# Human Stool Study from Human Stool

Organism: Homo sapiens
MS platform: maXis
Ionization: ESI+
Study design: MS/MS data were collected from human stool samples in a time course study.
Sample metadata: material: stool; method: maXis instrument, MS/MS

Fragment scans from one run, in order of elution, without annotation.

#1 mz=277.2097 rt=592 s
106.0689  86
121.0282  212
122.0042  84
125.0662  84
127.1555  74
148.1135  77
149.0209  999
150.0256  83
152.0977  76
154.9937  78
218.0275  82
220.1370  86
228.1388  78
235.0872  102

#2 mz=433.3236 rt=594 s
109.0999  360
159.1159  251
173.1259  378
197.1267  237
253.1879  500
255.2018  405
257.1368  249
271.2007  999
273.2150  325
275.1504  243
289.2076  276
293.1519  274
353.1954  278
355.2062  261

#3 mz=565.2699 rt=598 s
133.0817  36
165.0892  24
239.1263  25
279.0464  33
293.2021  24
297.0588  24
343.2111  29
492.2393  32
493.2457  44
535.2276  24
549.2404  45
550.2428  119
551.2351  31
565.2701  999

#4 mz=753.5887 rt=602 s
135.1149  149
149.1298  232
163.1450  162
169.1192  86
177.1613  124
181.1201  114
195.1345  145
209.1477  165
235.1654  91
249.1786  141
323.2657  152
341.2783  175
359.2874  999
360.2893  323

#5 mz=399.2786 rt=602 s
109.0997  680
119.0846  319
121.0998  313
135.1144  658
149.1292  999
161.1297  714
163.1438  489
177.1636  351
191.1393  305
213.1579  408
249.1813  303
263.1914  359
323.2656  703
359.2865  717

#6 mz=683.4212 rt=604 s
122.0636  59
124.0764  50
155.0983  62
158.0481  51
177.1109  86
232.1222  53
246.1247  55
257.1405  55
301.1432  70
347.2398  59
359.2876  65
409.2256  53
415.2470  80
683.4205  999

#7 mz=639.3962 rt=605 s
130.0657  42
213.1624  42
271.1540  47
307.2174  48
313.1261  50
341.2043  85
343.2167  112
353.1531  76
353.2584  43
359.2133  50
363.2068  313
364.2100  77
382.3548  51
639.3965  999

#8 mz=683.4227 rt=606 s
109.0980  59
135.1146  86
151.0749  60
207.1517  67
225.0750  66
231.1663  58
268.2162  67
307.0950  75
341.1967  67
363.1997  61
370.1507  70
391.2327  58
432.0532  59
683.4207  999

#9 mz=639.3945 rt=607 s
319.2177  273
320.2199  81
327.2251  140
341.1513  87
341.1944  268
343.2181  198
345.2372  107
353.2138  120
354.1974  95
363.2067  999
364.2112  295
369.2538  119
595.2667  83
639.3934  965

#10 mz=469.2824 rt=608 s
98.9840  240
99.0783  42
107.0907  45
109.0993  67
155.0078  999
173.0206  249
187.1414  53
229.0381  128
229.9648  43
231.1751  43
252.2608  46
286.9577  43
301.2387  42
421.2727  52

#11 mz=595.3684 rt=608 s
149.0193  59
261.2176  46
279.2231  62
293.1988  62
299.1300  55
301.1352  275
313.2034  50
315.1756  58
317.1024  48
319.2184  999
319.2649  48
320.2205  151
593.3571  54
595.3680  692

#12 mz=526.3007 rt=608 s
98.9842  73
104.1060  141
124.9974  112
155.0092  111
165.0891  68
166.0603  74
173.0181  92
184.0694  999
301.1424  87
308.2952  68
341.2962  631
342.2991  134
506.3531  92
524.3606  228

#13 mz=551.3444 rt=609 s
133.9289  58
156.0750  59
265.1049  70
301.6848  51
337.1939  67
351.1571  67
453.2523  62
465.2292  77
507.2295  60
509.2455  202
525.2766  98
535.2488  63
538.2468  88
551.3448  999

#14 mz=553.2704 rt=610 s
453.2578  21
465.2229  53
479.2404  27
481.2578  23
509.2457  86
510.2470  55
524.2335  30
525.2760  90
526.2778  54
535.2656  48
536.2640  23
551.2653  51
551.3434  294
553.2711  999

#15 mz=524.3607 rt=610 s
95.0865  45
98.9823  50
104.1069  167
124.9974  97
155.0072  135
173.0128  69
184.0693  999
185.0742  88
258.0995  77
307.1054  44
341.2975  742
342.3010  88
354.2901  63
524.3612  194

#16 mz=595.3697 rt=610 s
123.1354  50
279.2207  54
289.1393  50
293.2051  64
294.1680  49
295.1857  81
297.2298  65
301.1338  561
302.1385  134
317.1996  92
319.2184  999
320.2217  173
327.2221  60
595.3708  669

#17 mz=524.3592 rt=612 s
95.0826  86
98.9828  63
104.1058  145
155.0069  124
173.0189  104
184.0707  999
185.0744  133
258.1032  80
341.2981  829
342.3028  112
353.1877  61
354.2924  86
421.2646  86
524.3608  157

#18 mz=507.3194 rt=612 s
127.0368  59
156.0763  56
173.1249  55
243.1216  46
247.2361  50
271.1507  48
277.2100  47
339.2805  182
363.7514  47
421.2095  72
426.2102  62
435.2155  48
479.3363  47
507.3190  999

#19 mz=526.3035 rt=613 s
83.0327  55
98.9836  84
104.1067  98
145.0430  54
155.0090  198
173.0173  168
184.0692  482
185.0732  104
280.2909  75
283.1555  57
341.2988  999
342.3019  121
354.2932  149
524.3621  110

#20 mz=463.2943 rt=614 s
119.0840  68
134.1090  70
149.0932  182
165.9151  73
189.1615  111
215.1056  113
221.0315  76
267.0844  103
275.1519  65
337.1548  124
339.2228  99
340.3036  76
367.3303  83
463.2939  999

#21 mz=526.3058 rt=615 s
104.1049  67
155.0092  212
173.0164  167
184.0694  562
185.0224  59
186.0744  64
299.2520  59
301.1397  73
339.2830  64
341.2983  999
342.2994  311
354.2934  77
506.3487  61
524.3583  88

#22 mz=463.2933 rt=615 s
145.0975  90
149.0952  191
158.0357  100
189.1677  96
191.0970  90
203.0992  139
203.1801  140
235.1698  99
256.9181  108
291.1758  95
313.7421  90
367.3354  96
457.9176  107
463.2928  999

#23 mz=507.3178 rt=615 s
125.0041  75
135.1172  160
177.8833  79
194.9985  75
216.2089  75
273.1118  74
310.1786  76
319.2218  103
320.1044  74
339.2823  373
349.2505  75
391.2604  76
421.2106  92
507.3224  999

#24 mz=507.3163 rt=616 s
107.0847  162
137.1485  100
150.0944  111
155.0043  126
169.0949  100
180.0451  101
195.0132  105
234.0524  104
313.2596  97
337.1651  93
339.2825  250
353.1961  153
381.1885  105
507.3196  999

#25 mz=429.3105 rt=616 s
149.0923  131
151.0732  195
161.1263  143
166.0517  218
175.1079  132
191.0996  292
253.1849  134
289.2132  155
311.2903  214
324.3151  148
325.3180  218
357.2198  185
366.2926  131
429.3111  999

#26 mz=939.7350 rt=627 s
321.2040  13
339.2139  223
340.2176  37
357.2243  379
358.2274  82
359.2286  12
375.2349  153
376.2375  29
639.4758  999
640.4785  408
641.4798  96
642.4853  21
643.4627  12

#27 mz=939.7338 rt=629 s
321.2033  14
339.2143  196
340.2180  47
357.2245  359
358.2279  62
359.2267  11
375.2355  137
376.2391  26
639.4757  999
640.4789  388
641.4811  102
642.4838  15

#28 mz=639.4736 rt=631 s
321.2014  308
321.2459  41
322.2090  100
322.2646  40
338.2131  47
339.2140  999
340.2147  270
341.2029  44
357.2234  860
358.2289  188
359.2295  70
375.2338  325
376.2371  69
639.4779  259

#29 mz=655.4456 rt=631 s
185.0075  105
199.0219  97
238.0608  116
271.0790  147
299.1090  234
336.1696  577
337.1749  851
338.1775  192
339.1758  229
354.1829  180
355.1848  999
356.1895  223
357.1888  207
373.1867  99

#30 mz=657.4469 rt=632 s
185.0075  134
271.0786  162
299.1082  264
335.1565  101
336.1685  353
337.1744  769
338.1786  144
339.1776  276
340.1803  94
354.1850  119
355.1859  999
356.1893  209
357.1858  123
373.1836  108

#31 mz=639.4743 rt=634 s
321.2040  215
321.2413  65
322.2049  134
323.2448  60
327.2257  56
339.2146  887
340.2158  182
341.2077  79
343.2155  65
357.2243  999
358.2277  150
375.2326  379
376.2395  80
639.4732  305

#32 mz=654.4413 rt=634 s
189.0032  113
252.0763  98
271.0806  139
299.1109  126
334.1550  105
336.1692  706
337.1752  954
338.1780  136
339.1766  199
354.1841  216
355.1866  999
356.1914  210
357.1855  129
373.1891  165

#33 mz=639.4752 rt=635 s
321.2041  222
322.2089  65
323.2498  68
339.2147  999
340.2172  176
341.2006  120
343.2176  74
357.2246  923
358.2301  197
359.2286  53
373.2192  68
375.2338  269
376.2424  80
639.4794  240

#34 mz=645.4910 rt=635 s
109.0975  40
180.1038  52
265.2471  61
323.2541  69
327.2159  46
343.2158  179
345.2314  999
346.2339  234
347.2138  75
347.2383  80
349.1730  57
367.1864  55
627.4503  56
643.4170  43

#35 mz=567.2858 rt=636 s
121.0993  27
265.2542  39
266.1657  22
267.1804  26
435.2489  22
438.0609  21
479.2321  21
508.2690  45
537.2401  85
538.2475  36
551.2561  21
565.2329  43
565.3640  35
567.2863  999

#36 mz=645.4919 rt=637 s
121.0971  46
126.1669  37
323.2450  51
343.2156  144
344.2157  65
345.1745  43
345.2310  999
345.2856  51
346.2316  391
347.1705  39
347.2277  57
361.2169  36
363.1974  43
497.3381  38

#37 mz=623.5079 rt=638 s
321.2350  572
322.2377  153
323.2508  999
324.2534  174
325.2563  17
327.2232  28

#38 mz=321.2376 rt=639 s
93.0649  75
105.0703  61
121.0984  71
149.1276  75
159.1178  72
161.1309  98
163.1466  146
191.1811  61
201.1584  70
217.1129  69
247.2278  120
287.2256  58
305.2491  76
321.2341  999

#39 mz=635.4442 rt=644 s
267.1365  57
319.2052  63
321.2332  283
322.2417  84
335.2101  58
337.2028  895
338.2044  229
339.1995  71
355.2088  999
356.2082  194
357.2238  75
373.2182  428
374.2241  61
635.4419  250

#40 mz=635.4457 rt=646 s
321.2316  226
327.2163  59
335.2457  136
336.1609  65
337.1392  72
337.2034  999
338.2058  220
339.1992  91
341.2058  120
355.2089  931
356.2123  197
373.2190  490
374.2255  120
635.4445  368

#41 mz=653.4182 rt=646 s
215.0537  292
271.0783  280
299.1087  149
352.1648  191
353.1714  363
355.1702  294
370.1826  168
371.1814  999
372.1837  288
373.1822  596
374.1844  161
375.1772  187
391.1913  165
653.4160  195

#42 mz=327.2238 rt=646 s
111.0390  64
128.9572  68
136.9275  62
137.0043  61
147.1117  60
161.1292  63
169.1544  60
173.1382  73
194.0485  61
248.1467  70
252.0982  64
282.0932  75
325.2351  68
327.2227  999

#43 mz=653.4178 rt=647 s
215.0539  395
271.0783  300
299.1093  193
352.1654  202
353.1701  348
355.1715  406
370.1832  150
371.1824  999
372.1835  291
373.1816  724
375.1767  213
391.1924  157
651.4170  146
653.4150  184

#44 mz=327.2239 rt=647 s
97.0981  83
109.0984  54
124.0083  54
145.0576  56
149.1260  108
218.1835  55
225.2153  54
227.0986  58
247.0520  63
272.1371  55
294.1240  66
299.2941  52
306.8062  73
327.2250  999

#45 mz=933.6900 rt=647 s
337.1997  85
338.2009  22
343.2162  19
355.2096  225
356.2123  35
373.2188  122
374.2202  20
635.4455  999
636.4476  410
637.4515  96
638.4534  22

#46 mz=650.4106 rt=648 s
215.0536  179
271.0786  197
334.1526  155
350.1494  219
352.1655  337
353.1707  502
354.1744  161
355.1701  251
370.1825  280
371.1809  999
372.1856  322
373.1806  430
391.1930  120
650.4078  117

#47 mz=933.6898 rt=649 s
337.1991  96
338.2005  24
343.2161  23
355.2095  246
356.2119  60
373.2191  105
374.2239  27
635.4453  999
636.4479  398
637.4518  93
638.4555  24

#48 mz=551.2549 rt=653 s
423.2460  57
424.2503  29
449.2280  53
451.2431  77
452.2460  27
463.2023  33
477.2144  28
495.2647  123
496.2708  54
523.2617  369
524.2645  139
525.2665  45
536.2290  60
551.2555  999

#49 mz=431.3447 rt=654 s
123.0806  56
135.0756  52
151.0733  999
152.0763  141
153.0874  55
165.0890  117
177.0889  72
189.0862  54
191.1033  78
205.1204  68
217.1164  80
221.1103  105
371.1831  71
431.3438  51

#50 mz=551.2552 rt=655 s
423.2454  54
435.2145  39
449.2266  36
450.2351  33
451.2429  91
495.2672  117
496.2692  38
508.2341  49
522.2514  40
523.2616  415
524.2650  172
536.2360  67
537.2309  33
551.2561  999

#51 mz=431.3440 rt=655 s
151.0730  999
152.0777  112
165.0885  63
175.1089  59
177.0905  56
178.0849  52
189.0835  72
189.1198  53
191.1010  71
203.1021  67
221.1157  120
321.2320  55
370.1882  59
431.3445  57

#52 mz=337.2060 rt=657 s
123.0815  354
123.1105  562
130.0886  395
141.1251  369
147.0446  791
147.1335  369
150.0995  333
173.0468  349
199.0609  551
203.0306  999
204.0284  572
217.1211  390
243.1344  354
291.1863  437

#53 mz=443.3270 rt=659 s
147.1359  120
165.0890  476
169.0409  124
171.1095  121
208.1803  121
214.1565  176
242.0879  139
321.2309  115
337.1906  126
355.2111  221
359.9746  113
375.2873  129
379.2601  115
443.3255  999

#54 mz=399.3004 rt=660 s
138.9986  138
145.0148  154
169.0023  129
186.9998  152
198.9966  148
201.0264  148
256.1177  132
271.0780  154
273.0714  139
321.2385  127
352.1621  132
357.1710  142
357.1998  136
399.2993  999

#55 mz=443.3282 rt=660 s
137.1021  107
149.0926  142
164.0773  100
165.0872  218
177.1606  156
215.1760  169
275.2451  110
275.7136  100
292.0895  114
301.2441  173
339.2166  128
355.2019  111
373.2096  132
443.3287  999

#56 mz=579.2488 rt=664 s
190.1095  47
321.2422  40
323.2385  34
325.2063  34
447.2185  64
506.2186  41
508.2472  34
535.2621  999
536.1494  37
536.2622  331
537.2741  193
537.3414  42
538.2781  79
576.3993  78

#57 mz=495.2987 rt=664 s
98.9840  647
149.0592  189
149.1465  175
155.0080  999
167.0596  167
173.0184  268
204.0712  145
206.0380  149
229.0453  302
230.0512  145
263.2723  147
321.2108  149
354.3329  181
355.2067  205

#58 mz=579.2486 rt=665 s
304.1579  36
321.2283  42
447.2183  45
448.2126  36
463.2365  57
490.2564  81
506.2209  69
507.2719  52
508.2543  60
535.2590  999
536.2637  515
537.2729  226
537.3282  54
538.2797  51

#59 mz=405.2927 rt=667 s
46.9375  33
111.1335  36
112.9999  37
123.0786  127
129.0166  37
151.0734  999
152.0774  93
169.0221  44
177.0879  68
189.1227  35
191.1040  190
205.1205  39
229.1887  38
387.2767  36

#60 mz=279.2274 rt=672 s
95.0852  248
109.0997  203
119.0861  87
121.0287  91
121.0985  127
131.0821  110
133.0965  91
135.1132  123
147.1184  80
149.0207  999
149.0932  155
150.0264  91
151.1095  85
151.1469  79

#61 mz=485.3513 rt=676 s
126.0179  56
137.0979  103
155.0043  58
159.9939  66
166.0901  57
193.9191  56
200.1240  66
212.0968  56
243.9354  66
286.1719  56
338.3319  80
404.1767  67
421.2368  70
485.3523  999

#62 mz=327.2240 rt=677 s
93.0719  83
128.9940  70
146.1517  71
151.1515  81
153.1297  73
156.8813  75
159.1201  72
184.1117  94
239.1191  76
251.1781  121
285.1680  148
303.1950  81
325.2035  101
327.2221  999

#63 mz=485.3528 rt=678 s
121.0991  115
140.0765  103
156.9809  107
159.1199  109
164.1436  102
186.0696  102
188.9329  107
292.2324  102
338.3369  146
418.1577  106
447.2963  122
482.8170  110
483.3292  257
485.3520  999

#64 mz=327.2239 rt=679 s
107.0788  96
135.1190  248
139.9964  103
142.9971  125
155.1408  106
161.9886  88
176.0233  94
191.1799  88
198.0940  100
201.1245  105
251.2504  115
285.1632  133
311.8058  94
327.2225  999

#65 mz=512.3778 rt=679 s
135.1148  178
142.0233  999
149.1292  170
150.0728  140
155.0094  354
189.1580  135
211.0931  185
215.1683  158
219.2098  128
244.2080  150
321.2407  131
339.2778  126
341.2999  226
369.3405  186

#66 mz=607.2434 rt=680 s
301.1270  312
304.2546  245
307.2183  234
321.2354  709
323.2490  269
327.2252  549
328.2234  258
335.2598  301
357.2205  242
547.2156  362
548.2357  250
579.2543  381
605.4347  256
607.2458  999

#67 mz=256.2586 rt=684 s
102.0906  185
107.0891  121
116.1086  156
121.9519  135
130.9744  131
131.0881  144
158.1609  125
159.0822  123
180.0935  142
194.8693  152
210.8771  140
210.9082  131
212.8758  123
256.2577  999

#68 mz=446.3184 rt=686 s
95.0487  157
97.0650  136
109.1012  159
122.9020  157
136.0731  999
149.0949  340
150.0119  145
165.0519  672
165.0877  582
182.0780  245
203.1096  142
209.0170  224
337.0489  157
340.2056  136

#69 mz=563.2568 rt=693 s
308.1423  15
432.2182  8
445.2340  15
446.2218  9
459.2416  8
489.2261  8
490.2260  10
491.2347  19
503.2351  20
504.2427  81
505.2496  24
506.2551  10
561.3887  8
563.2559  999

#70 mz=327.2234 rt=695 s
53.9099  110
105.0720  123
122.1062  112
147.0277  112
152.8346  137
157.0855  138
164.0214  110
165.1817  109
194.9668  112
198.1350  117
225.9921  116
238.8763  140
279.2301  110
327.2229  999

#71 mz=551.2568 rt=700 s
423.2478  31
435.2063  31
449.2339  31
463.2078  28
478.2265  34
495.2673  46
496.2774  31
521.2411  43
522.2582  47
523.2636  339
524.2663  104
525.2684  27
549.2407  64
551.2589  999

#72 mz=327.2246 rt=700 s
95.0847  103
121.1042  180
133.0949  291
139.1100  106
143.0803  97
147.1146  104
161.1315  112
173.1336  110
174.1289  97
198.1269  103
230.8591  110
233.8967  134
247.2622  110
327.2235  999

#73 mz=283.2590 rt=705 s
193.0729  238
201.0910  226
207.0922  468
208.0958  216
214.0945  636
215.1014  390
220.8666  195
221.1072  191
222.1123  999
223.1170  245
229.1169  296
231.1181  364
243.1165  200
252.1217  730

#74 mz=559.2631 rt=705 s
171.1385  422
187.0742  448
197.1823  435
238.0601  428
273.0833  435
307.2009  454
324.8603  487
355.0072  480
426.1055  415
445.2297  415
503.2338  415
516.2662  532
557.3766  513
559.2609  999

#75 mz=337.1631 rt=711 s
142.9920  441
150.9996  423
152.9944  329
164.9947  387
165.0177  411
170.9934  532
174.9888  999
176.9863  365
179.0102  391
181.0147  363
184.9806  521
185.0060  521
189.0043  694
199.0043  321

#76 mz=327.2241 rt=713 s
93.0717  119
158.9983  135
175.0981  117
187.1427  98
193.8692  95
212.1112  103
215.1035  112
215.1268  96
226.0462  104
235.9120  96
274.9390  95
317.1891  122
325.2092  164
327.2244  999

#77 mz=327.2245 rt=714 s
106.0734  116
107.0822  115
109.1040  108
114.9011  107
118.9628  102
143.0016  113
170.9875  146
192.0522  128
243.8884  152
255.2329  137
319.1880  140
323.1520  110
325.2069  292
327.2238  999

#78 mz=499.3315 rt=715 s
98.9840  74
123.1116  71
155.0094  185
173.0164  86
181.0178  75
195.1387  70
199.0285  83
217.1517  71
306.8000  69
328.2183  87
335.7550  90
349.2328  71
481.3092  83
499.3329  999

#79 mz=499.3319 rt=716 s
98.9830  111
109.1021  107
155.0084  105
196.1008  58
244.9702  60
263.1663  70
278.9283  59
281.0636  60
285.0600  64
339.1660  60
362.9650  60
377.0849  59
461.4055  62
499.3311  999

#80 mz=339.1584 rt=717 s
151.0040  405
155.0008  388
157.0138  382
167.0064  329
169.0090  315
170.9936  456
172.9884  302
174.9893  294
176.9918  342
185.0095  410
186.9999  424
189.0025  999
205.0106  403
337.2679  439

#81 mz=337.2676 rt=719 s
130.9997  454
154.9986  360
156.9806  347
166.9962  367
170.9926  599
174.9869  599
184.9858  486
187.0029  365
189.0025  418
191.0015  448
198.9969  355
203.0190  358
215.0141  425
337.2666  999

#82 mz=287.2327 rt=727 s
145.0988  321
147.1134  473
159.1117  212
169.1034  252
170.1063  214
175.1416  303
177.1233  230
187.1449  277
201.0543  214
210.8808  290
229.1621  265
232.8639  277
285.2174  310
287.2310  999

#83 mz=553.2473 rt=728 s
131.0676  140
147.1146  165
181.0555  148
213.0432  216
217.0846  138
243.2466  164
247.1466  152
291.1633  144
337.2687  317
499.2623  144
523.2527  173
535.2715  162
551.3295  177
553.2485  999

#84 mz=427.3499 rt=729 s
120.0798  227
121.1007  186
123.1155  211
133.1032  204
149.0932  172
165.0884  999
166.0898  190
175.1125  231
187.1458  175
189.1562  192
191.1037  471
205.1220  267
409.3368  218
425.2759  204

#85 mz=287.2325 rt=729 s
107.0850  234
115.0490  272
124.0846  200
129.0707  194
131.0845  275
135.0790  574
157.1040  254
161.1305  218
171.1182  242
173.1303  261
213.1622  311
269.2141  313
285.2143  306
287.2302  999

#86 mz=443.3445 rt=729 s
93.0698  63
121.0970  64
122.1497  41
147.1177  49
149.0942  999
150.0981  156
165.0884  199
177.0853  67
203.1058  70
231.1320  56
245.1505  48
261.1880  41
333.1815  51
337.2077  41

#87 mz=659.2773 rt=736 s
133.0801  70
159.1203  38
161.0467  39
188.9907  38
207.1156  37
247.7534  47
281.2405  41
335.2504  94
357.1991  45
514.4212  41
582.2411  47
583.2404  68
639.3268  39
659.2787  999

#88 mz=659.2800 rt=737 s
147.1222  55
213.0449  50
319.1860  59
331.2839  59
335.2529  87
336.2554  74
362.1520  52
367.7263  55
377.1050  52
392.1598  50
470.1320  56
582.2404  71
583.2347  55
659.2786  999

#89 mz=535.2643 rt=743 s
268.9397  32
284.9547  27
286.9471  31
300.9644  31
311.2155  47
312.1539  27
312.2241  31
324.9908  24
379.0618  24
395.0753  52
413.0887  33
463.2792  42
476.2531  38
535.2643  999

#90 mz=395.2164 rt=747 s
156.9798  326
157.0145  323
158.9926  516
170.9939  559
173.0094  581
174.9893  999
181.0499  355
184.9849  400
185.0075  459
189.0041  637
191.0005  315
198.9999  323
313.1613  410
331.1744  366

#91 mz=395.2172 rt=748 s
116.9720  479
156.9813  276
157.0142  283
158.9941  495
170.9921  477
173.0091  760
174.9893  999
184.9840  512
185.0072  484
189.0049  735
199.0004  293
199.0252  476
313.1622  663
331.1728  352
